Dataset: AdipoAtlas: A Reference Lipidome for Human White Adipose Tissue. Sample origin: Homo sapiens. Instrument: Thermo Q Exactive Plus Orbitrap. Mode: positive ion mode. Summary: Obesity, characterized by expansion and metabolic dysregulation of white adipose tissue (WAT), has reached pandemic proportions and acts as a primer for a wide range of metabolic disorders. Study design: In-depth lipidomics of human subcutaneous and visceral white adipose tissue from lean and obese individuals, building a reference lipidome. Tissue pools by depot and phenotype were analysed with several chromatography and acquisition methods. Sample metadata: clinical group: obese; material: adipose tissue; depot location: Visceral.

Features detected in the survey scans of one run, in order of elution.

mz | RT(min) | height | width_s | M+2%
215.087 | 0.03 | 3.9e5 | 2 | -
154.097 | 0.04 | 1.3e6 | 3 | -
177.113 | 0.04 | 9.8e5 | 3 | -
181.108 | 0.04 | 9.6e5 | 2 | -
167.093 | 0.04 | 9.1e5 | 3 | -
166.109 | 0.04 | 8.0e5 | 3 | -
152.082 | 0.04 | 7.8e5 | 2 | -
164.093 | 0.04 | 7.8e5 | 4 | -
168.113 | 0.04 | 6.3e5 | 4 | -
193.108 | 0.04 | 5.8e5 | 4 | -
202.109 | 0.04 | 5.7e5 | 2 | -
166.097 | 0.04 | 4.8e5 | 6 | -
191.129 | 0.04 | 4.8e5 | 6 | -
175.097 | 0.04 | 4.7e5 | 2 | -
156.077 | 0.04 | 4.5e5 | 2 | -
162.103 | 0.04 | 4.5e5 | 2 | -
206.104 | 0.04 | 4.2e5 | 8 | -
216.124 | 0.04 | 4.2e5 | 3 | -
220.119 | 0.04 | 3.9e5 | 4 | -
154.072 | 0.04 | 3.8e5 | 2 | -
191.093 | 0.04 | 3.8e5 | 2 | -
192.088 | 0.04 | 3.7e5 | 2 | -
168.077 | 0.04 | 3.7e5 | 2 | -
189.113 | 0.04 | 3.6e5 | 2 | -
154.061 | 0.04 | 3.5e5 | 2 | -
154.134 | 0.04 | 3.4e5 | 6 | -
203.104 | 0.04 | 3.2e5 | 2 | -
177.077 | 0.04 | 3.2e5 | 2 | -
180.113 | 0.04 | 3.2e5 | 3 | -
168.088 | 0.04 | 3.1e5 | 4 | -
218.104 | 0.04 | 3.1e5 | 2 | -
181.072 | 0.04 | 2.9e5 | 2 | -
169.072 | 0.04 | 2.9e5 | 3 | -
243.135 | 0.04 | 2.8e5 | 8 | -
164.082 | 0.04 | 2.7e5 | 2 | -
166.072 | 0.04 | 2.3e5 | 2 | -
221.114 | 0.04 | 2.2e5 | 8 | -
207.088 | 0.04 | 2.1e5 | 2 | -
214.109 | 0.04 | 2.1e5 | 3 | -
157.170 | 0.05 | 6.5e5 | 3 | -
203.032 | 0.05 | 6.1e5 | 3 | -
232.119 | 0.05 | 5.2e5 | 8 | -
151.012 | 0.05 | 5.1e5 | 3 | -
162.006 | 0.05 | 4.1e5 | 2 | -
158.092 | 0.05 | 3.0e5 | 11 | -
198.951 | 0.05 | 2.7e5 | 3 | -
182.092 | 0.05 | 2.4e5 | 10 | -
205.028 | 0.05 | 2.4e5 | 2 | -
179.035 | 0.05 | 2.2e5 | 2 | -
157.084 | 0.06 | 3.0e5 | 24 | -
220.167 | 0.06 | 2.1e5 | 3 | -
184.181 | 0.06 | 8.3e5 | 3 | -
155.118 | 0.06 | 7.0e5 | 3 | -
183.149 | 0.06 | 6.7e5 | 3 | -
185.165 | 0.06 | 4.2e5 | 3 | -
245.078 | 0.06 | 2.8e5 | 13 | -
152.948 | 0.07 | 9.1e5 | 4 | -
154.947 | 0.07 | 4.7e5 | 4 | -
413.778 | 0.07 | 3.6e5 | 4 | -
157.134 | 0.07 | 2.3e5 | 3 | -
210.197 | 0.07 | 2.2e5 | 3 | -
223.096 | 0.08 | 3.3e5 | 4 | -
176.988 | 0.08 | 2.9e5 | 28 | -
253.900 | 0.08 | 2.1e5 | 4 | -
176.983 | 0.09 | 1.6e6 | 28 | -
218.009 | 0.09 | 6.8e5 | 24 | -
214.085 | 0.09 | 2.9e5 | 2 | -
214.095 | 0.10 | 3.3e5 | 6 | -
169.145 | 0.11 | 3.4e5 | 7 | -
208.156 | 0.11 | 3.2e5 | 4 | -
151.098 | 0.12 | 2.4e6 | 9 | -
153.113 | 0.12 | 2.1e6 | 10 | -
165.113 | 0.12 | 1.7e6 | 8 | -
178.109 | 0.12 | 1.2e6 | 11 | -
190.109 | 0.12 | 8.6e5 | 11 | -
204.124 | 0.12 | 6.2e5 | 4 | -
152.118 | 0.12 | 6.2e5 | 8 | -
206.140 | 0.12 | 5.7e5 | 7 | -
176.093 | 0.12 | 5.7e5 | 11 | -
167.093 | 0.12 | 5.1e5 | 8 | -
219.135 | 0.12 | 4.6e5 | 12 | -
160.970 | 0.12 | 4.2e5 | 31 | -
233.151 | 0.12 | 3.6e5 | 4 | -
188.093 | 0.12 | 3.5e5 | 8 | -
175.098 | 0.12 | 3.0e5 | 7 | -
221.151 | 0.12 | 2.9e5 | 8 | -
196.156 | 0.12 | 2.4e5 | 4 | -
193.145 | 0.12 | 2.2e5 | 3 | -
235.166 | 0.12 | 2.2e5 | 4 | -
215.104 | 0.12 | 2.1e5 | 6 | -
202.994 | 0.12 | 1.7e6 | 6 | -
201.002 | 0.12 | 2.1e5 | 5 | -
176.023 | 0.13 | 1.1e6 | 15 | -
198.996 | 0.13 | 2.2e5 | 6 | -
158.978 | 0.14 | 9.7e5 | 28 | -
163.967 | 0.17 | 2.6e5 | 29 | -
177.055 | 0.18 | 7.6e5 | 30 | -
199.006 | 0.18 | 3.1e5 | 11 | -
159.016 | 0.18 | 2.5e5 | 24 | -
227.991 | 0.18 | 2.1e5 | 19 | -
202.994 | 0.18 | 2.3e6 | 4 | -
165.051 | 0.18 | 1.7e6 | 22 | -
203.995 | 0.18 | 1.4e6 | 26 | -
210.058 | 0.18 | 1.0e6 | 15 | -
223.096 | 0.18 | 4.0e5 | 10 | -
201.002 | 0.18 | 3.2e5 | 9 | -
162.969 | 0.19 | 1.5e6 | 3 | 54
170.129 | 0.19 | 3.3e5 | 26 | -
198.997 | 0.19 | 2.7e5 | 10 | -
162.969 | 0.21 | 1.7e6 | 10 | -
202.994 | 0.22 | 2.3e6 | 4 | -
201.997 | 0.22 | 7.5e5 | 29 | -
205.994 | 0.22 | 6.4e5 | 23 | -
320.958 | 0.22 | 4.8e5 | 21 | -
165.965 | 0.22 | 2.6e5 | 26 | -
185.059 | 0.22 | 2.5e5 | 23 | -
184.062 | 0.22 | 2.4e5 | 23 | -
322.956 | 0.22 | 2.2e5 | 21 | -
175.098 | 0.23 | 2.0e5 | 3 | -
186.112 | 0.24 | 2.3e5 | 27 | -
161.082 | 0.25 | 3.1e5 | 7 | -
187.004 | 0.25 | 3.0e5 | 7 | -
179.978 | 0.25 | 3.9e5 | 28 | -
163.133 | 0.25 | 3.0e5 | 30 | -
204.994 | 0.26 | 5.3e5 | 27 | -
158.154 | 0.27 | 1.1e6 | 13 | -
153.113 | 0.28 | 1.2e6 | 2 | -
201.072 | 0.31 | 1.1e6 | 26 | -
223.096 | 0.31 | 4.1e5 | 11 | -
214.084 | 0.31 | 2.5e5 | 12 | -
176.023 | 0.31 | 1.0e6 | 5 | -
193.986 | 0.31 | 8.9e5 | 25 | -
214.095 | 0.31 | 2.4e5 | 7 | -
210.058 | 0.33 | 9.8e5 | 4 | -
161.082 | 0.33 | 2.9e5 | 2 | -
164.967 | 0.34 | 7.3e5 | 11 | -
171.149 | 0.34 | 5.6e5 | 33 | -
178.109 | 0.36 | 7.2e5 | 8 | -
204.124 | 0.36 | 3.0e5 | 8 | -
151.098 | 0.37 | 1.7e6 | 8 | -
153.113 | 0.37 | 1.4e6 | 8 | -
167.129 | 0.37 | 6.0e5 | 8 | -
190.109 | 0.37 | 5.9e5 | 8 | -
176.093 | 0.37 | 5.4e5 | 8 | -
194.140 | 0.37 | 3.9e5 | 8 | -
177.113 | 0.37 | 3.6e5 | 6 | -
161.082 | 0.37 | 2.9e5 | 5 | -
202.109 | 0.37 | 2.8e5 | 5 | -
206.140 | 0.37 | 2.8e5 | 8 | -
198.997 | 0.37 | 2.8e5 | 17 | -
175.098 | 0.37 | 2.3e5 | 7 | -
229.120 | 0.37 | 2.1e5 | 7 | -
163.098 | 0.37 | 1.4e6 | 8 | -
165.113 | 0.38 | 1.1e6 | 8 | -
167.048 | 0.38 | 2.5e5 | 27 | -
240.028 | 0.38 | 2.5e5 | 23 | -
205.048 | 0.38 | 2.5e5 | 31 | -
183.061 | 0.39 | 1.6e6 | 23 | -
235.012 | 0.39 | 4.9e5 | 20 | -
210.058 | 0.40 | 9.8e5 | 6 | -
174.957 | 0.40 | 4.1e5 | 18 | -
176.023 | 0.41 | 9.5e5 | 3 | -
163.968 | 0.41 | 3.4e5 | 24 | -
315.964 | 0.41 | 2.7e5 | 22 | -
283.149 | 0.41 | 2.0e5 | 28 | -
162.969 | 0.42 | 1.5e6 | 8 | -
214.084 | 0.43 | 2.8e5 | 3 | -
176.023 | 0.44 | 9.7e5 | 3 | -
201.002 | 0.44 | 2.3e5 | 9 | -
199.007 | 0.44 | 2.2e5 | 5 | -
243.117 | 0.48 | 5.6e5 | 5 | -
165.048 | 0.48 | 5.4e5 | 5 | -
423.241 | 0.48 | 3.8e5 | 6 | -
400.273 | 0.48 | 2.7e5 | 6 | -
160.987 | 0.48 | 2.3e5 | 6 | -
215.978 | 0.49 | 7.7e5 | 5 | 10
275.258 | 0.49 | 5.6e5 | 5 | -
372.241 | 0.49 | 4.7e5 | 5 | -
202.013 | 0.49 | 4.1e5 | 6 | -
377.197 | 0.49 | 2.7e5 | 4 | -
202.973 | 0.49 | 2.6e5 | 6 | -
303.289 | 0.49 | 2.1e5 | 5 | -
245.005 | 0.49 | 2.1e5 | 6 | -
292.284 | 0.50 | 6.9e5 | 5 | -
165.114 | 0.50 | 6.8e5 | 4 | -
445.223 | 0.50 | 5.3e5 | 5 | -
320.316 | 0.50 | 3.5e5 | 5 | -
355.215 | 0.50 | 3.4e5 | 5 | -
331.958 | 0.50 | 3.0e5 | 5 | -
416.267 | 0.50 | 2.2e6 | 5 | 4
460.294 | 0.50 | 1.9e6 | 5 | -
201.976 | 0.50 | 1.4e6 | 6 | -
210.058 | 0.50 | 1.0e6 | 7 | -
444.299 | 0.50 | 9.5e5 | 5 | -
364.342 | 0.50 | 8.5e5 | 5 | -
319.284 | 0.50 | 7.6e5 | 5 | -
184.003 | 0.50 | 6.1e5 | 6 | -
408.368 | 0.50 | 5.1e5 | 4 | -
452.394 | 0.50 | 3.7e5 | 5 | -
250.992 | 0.50 | 3.5e5 | 5 | -
421.223 | 0.50 | 3.4e5 | 5 | -
347.315 | 0.50 | 2.5e5 | 5 | -
230.059 | 0.50 | 2.3e5 | 5 | -
465.249 | 0.50 | 2.3e5 | 4 | -
213.033 | 0.51 | 1.7e6 | 5 | 4
336.311 | 0.51 | 1.6e6 | 5 | -
488.325 | 0.51 | 9.8e5 | 4 | -
504.320 | 0.51 | 8.1e5 | 6 | -
492.324 | 0.51 | 7.2e5 | 5 | -
203.971 | 0.51 | 5.6e5 | 6 | -
475.297 | 0.51 | 5.3e5 | 5 | -
532.352 | 0.51 | 4.9e5 | 5 | -
169.086 | 0.51 | 4.3e5 | 4 | -
252.973 | 0.52 | 2.2e5 | 4 | -
243.159 | 0.52 | 2.1e5 | 3 | -
214.038 | 0.54 | 2.9e5 | 4 | -
214.085 | 0.54 | 2.0e5 | 7 | -
894.755 | 0.56 | 3.1e5 | 2 | -
708.512 | 0.57 | 1.6e6 | 5 | -
864.766 | 0.57 | 8.1e5 | 3 | -
922.787 | 0.57 | 7.7e5 | 4 | -
927.820 | 0.57 | 5.3e5 | 3 | -
889.769 | 0.57 | 5.2e5 | 2 | -
906.777 | 0.57 | 4.8e5 | 2 | -
842.723 | 0.57 | 4.7e5 | 2 | -
888.801 | 0.57 | 4.7e5 | 2 | -
790.692 | 0.57 | 4.5e5 | 3 | -
863.789 | 0.57 | 4.4e5 | 3 | -
817.711 | 0.57 | 4.1e5 | 2 | -
512.416 | 0.57 | 3.9e5 | 3 | -
868.739 | 0.57 | 3.7e5 | 3 | -
835.758 | 0.57 | 3.7e5 | 3 | -
914.781 | 0.57 | 3.3e5 | 2 | -
548.347 | 0.57 | 3.3e5 | 4 | -
886.785 | 0.57 | 3.2e5 | 2 | -
879.742 | 0.57 | 3.1e5 | 2 | -
917.800 | 0.57 | 2.8e5 | 3 | -
919.815 | 0.57 | 2.7e5 | 2 | -
765.680 | 0.57 | 2.7e5 | 2 | -
298.347 | 0.57 | 2.6e5 | 25 | -
931.852 | 0.57 | 2.6e5 | 2 | -
808.740 | 0.57 | 2.5e5 | 2 | -
881.758 | 0.57 | 2.5e5 | 2 | -
619.530 | 0.57 | 2.7e5 | 2 | -
548.476 | 0.57 | 2.6e5 | 2 | -
533.335 | 0.57 | 2.1e5 | 2 | -
640.589 | 0.58 | 5.7e5 | 3 | -
1108.846 | 0.59 | 1.2e6 | 3 | -
498.804 | 0.59 | 9.7e5 | 2 | -
521.992 | 0.59 | 9.2e5 | 2 | -
427.265 | 0.59 | 8.9e5 | 2 | -
403.306 | 0.59 | 6.9e5 | 2 | -
476.410 | 0.59 | 6.8e5 | 2 | -
595.393 | 0.59 | 6.2e5 | 2 | -
661.560 | 0.59 | 6.0e5 | 3 | -
640.895 | 0.59 | 5.6e5 | 2 | -
521.658 | 0.59 | 5.5e5 | 3 | -
428.360 | 0.60 | 2.1e6 | 10 | -
564.397 | 0.60 | 1.7e6 | 5 | -
403.233 | 0.61 | 2.6e6 | 8 | -
174.957 | 0.61 | 2.2e6 | 7 | -
516.442 | 0.61 | 1.8e6 | 10 | -
583.377 | 0.61 | 1.8e6 | 9 | -
409.310 | 0.61 | 1.4e6 | 9 | -
422.311 | 0.61 | 9.7e5 | 3 | -
461.273 | 0.62 | 2.1e6 | 8 | -
634.613 | 0.62 | 1.9e6 | 9 | -
592.406 | 0.62 | 1.7e6 | 3 | -
890.781 | 0.62 | 1.6e6 | 7 | -
584.423 | 0.62 | 1.5e6 | 5 | -
594.582 | 0.62 | 1.5e6 | 7 | -
209.165 | 0.62 | 1.4e6 | 9 | -
586.439 | 0.62 | 1.4e6 | 4 | -
862.609 | 0.62 | 1.3e6 | 3 | -
443.352 | 0.62 | 1.3e6 | 6 | -
305.168 | 0.62 | 1.3e6 | 8 | -
349.237 | 0.62 | 1.2e6 | 2 | -
716.473 | 0.62 | 1.2e6 | 4 | -
464.358 | 0.62 | 1.1e6 | 3 | -
592.567 | 0.62 | 1.0e6 | 4 | -
419.315 | 0.63 | 2.4e6 | 7 | -
593.414 | 0.63 | 2.4e6 | 7 | -
630.619 | 0.63 | 2.3e6 | 8 | -
305.248 | 0.63 | 2.0e6 | 8 | -
225.196 | 0.63 | 1.8e6 | 9 | -
510.489 | 0.63 | 1.6e6 | 9 | -
526.361 | 0.63 | 1.5e6 | 8 | -
342.300 | 0.63 | 1.4e6 | 4 | -
554.478 | 0.63 | 1.2e6 | 4 | -
281.166 | 0.63 | 1.1e6 | 6 | -
564.536 | 0.63 | 9.0e5 | 3 | -
896.771 | 0.63 | 2.6e6 | 6 | -
601.519 | 0.63 | 2.3e6 | 5 | -
867.526 | 0.63 | 2.2e6 | 7 | -
417.218 | 0.63 | 2.2e6 | 8 | -
660.557 | 0.63 | 2.1e6 | 7 | -
662.572 | 0.63 | 2.0e6 | 9 | -
586.541 | 0.63 | 1.9e6 | 7 | -
650.646 | 0.63 | 1.9e6 | 8 | -
836.771 | 0.63 | 1.9e6 | 6 | -
550.556 | 0.63 | 1.9e6 | 8 | -
253.180 | 0.63 | 1.8e6 | 7 | -
518.494 | 0.63 | 1.8e6 | 8 | -
926.817 | 0.63 | 1.8e6 | 6 | -
566.551 | 0.63 | 1.8e6 | 8 | -
860.770 | 0.63 | 1.7e6 | 6 | -
634.650 | 0.63 | 1.7e6 | 5 | -
805.707 | 0.63 | 1.7e6 | 6 | -
606.545 | 0.63 | 1.7e6 | 5 | -
343.154 | 0.63 | 1.7e6 | 8 | -
354.300 | 0.63 | 1.7e6 | 8 | -
417.337 | 0.63 | 1.6e6 | 7 | -
371.316 | 0.63 | 1.6e6 | 7 | -
888.801 | 0.63 | 1.6e6 | 4 | -
934.640 | 0.63 | 1.6e6 | 6 | -
377.326 | 0.63 | 1.6e6 | 10 | -
383.331 | 0.63 | 1.4e6 | 9 | -
882.569 | 0.63 | 1.4e6 | 4 | -
892.797 | 0.63 | 1.3e6 | 6 | -
417.369 | 0.63 | 1.3e6 | 6 | -
834.755 | 0.63 | 1.3e6 | 6 | -
325.201 | 0.63 | 1.3e6 | 7 | -
816.708 | 0.63 | 1.1e6 | 4 | -
552.433 | 0.63 | 1.1e6 | 4 | -
424.331 | 0.63 | 1.0e6 | 5 | -
151.075 | 0.63 | 8.7e5 | 5 | -
372.275 | 0.64 | 2.6e6 | 7 | -
165.051 | 0.64 | 2.5e6 | 8 | -
311.258 | 0.64 | 2.3e6 | 8 | -
447.383 | 0.64 | 2.2e6 | 6 | -
358.259 | 0.64 | 2.1e6 | 8 | -
522.525 | 0.64 | 2.1e6 | 5 | -
766.692 | 0.64 | 2.1e6 | 6 | -
664.661 | 0.64 | 2.1e6 | 6 | -
443.298 | 0.64 | 2.1e6 | 8 | -
768.708 | 0.64 | 2.0e6 | 3 | -
323.222 | 0.64 | 1.9e6 | 8 | -
930.849 | 0.64 | 1.9e6 | 4 | -
862.627 | 0.64 | 1.8e6 | 4 | -
863.790 | 0.64 | 1.7e6 | 4 | -
764.677 | 0.64 | 1.6e6 | 5 | -
273.185 | 0.64 | 1.6e6 | 8 | -
312.326 | 0.64 | 1.5e6 | 8 | -
521.457 | 0.64 | 1.5e6 | 5 | -
523.472 | 0.64 | 1.5e6 | 6 | -
658.541 | 0.64 | 1.5e6 | 7 | -
487.324 | 0.64 | 1.5e6 | 9 | -
666.492 | 0.64 | 1.5e6 | 3 | -
547.472 | 0.64 | 1.5e6 | 8 | -
321.243 | 0.64 | 1.5e6 | 8 | -
466.426 | 0.64 | 1.5e6 | 9 | -
922.787 | 0.64 | 1.4e6 | 2 | -
179.027 | 0.64 | 1.4e6 | 6 | -
615.497 | 0.64 | 1.4e6 | 4 | -
431.316 | 0.64 | 1.2e6 | 7 | -
340.357 | 0.64 | 1.2e6 | 5 | -
598.541 | 0.64 | 1.1e6 | 4 | -
595.530 | 0.64 | 1.1e6 | 2 | -
573.488 | 0.64 | 1.1e6 | 4 | -
277.216 | 0.64 | 1.0e6 | 3 | -
249.185 | 0.65 | 2.0e6 | 8 | -
256.227 | 0.65 | 1.9e6 | 11 | -
292.285 | 0.65 | 1.9e6 | 8 | -
924.802 | 0.65 | 1.8e6 | 6 | -
558.510 | 0.65 | 1.8e6 | 7 | -
172.116 | 0.65 | 1.7e6 | 10 | -
223.133 | 0.65 | 1.6e6 | 9 | -
155.047 | 0.65 | 1.6e6 | 8 | -
229.144 | 0.65 | 1.6e6 | 5 | -
352.321 | 0.65 | 1.5e6 | 9 | -
213.149 | 0.65 | 1.4e6 | 6 | -
253.144 | 0.65 | 1.4e6 | 5 | -
628.603 | 0.65 | 1.4e6 | 8 | -
434.335 | 0.65 | 1.4e6 | 7 | -
461.363 | 0.65 | 1.3e6 | 5 | -
267.160 | 0.65 | 1.1e6 | 8 | -
255.232 | 0.65 | 9.7e5 | 5 | -
245.111 | 0.66 | 2.3e6 | 9 | -
225.149 | 0.66 | 2.0e6 | 9 | -
337.274 | 0.66 | 1.9e6 | 8 | -
227.212 | 0.66 | 1.9e6 | 10 | -
303.232 | 0.66 | 1.8e6 | 8 | -
381.341 | 0.66 | 1.6e6 | 8 | -
269.248 | 0.66 | 1.6e6 | 8 | -
227.128 | 0.66 | 1.6e6 | 7 | -
400.306 | 0.66 | 1.6e6 | 8 | -
429.319 | 0.66 | 1.4e6 | 4 | -
269.175 | 0.66 | 1.3e6 | 4 | -
314.277 | 0.66 | 1.3e6 | 5 | -
207.138 | 0.66 | 1.3e6 | 3 | -
480.405 | 0.66 | 1.3e6 | 7 | -
227.118 | 0.66 | 1.3e6 | 13 | -
225.160 | 0.66 | 1.2e6 | 9 | -
301.216 | 0.66 | 1.2e6 | 7 | -
179.107 | 0.66 | 1.1e6 | 6 | -
316.248 | 0.66 | 1.0e6 | 4 | -
209.154 | 0.67 | 2.5e6 | 11 | -
277.180 | 0.67 | 2.4e6 | 8 | -
862.786 | 0.67 | 2.4e6 | 6 | -
239.128 | 0.67 | 2.3e6 | 7 | -
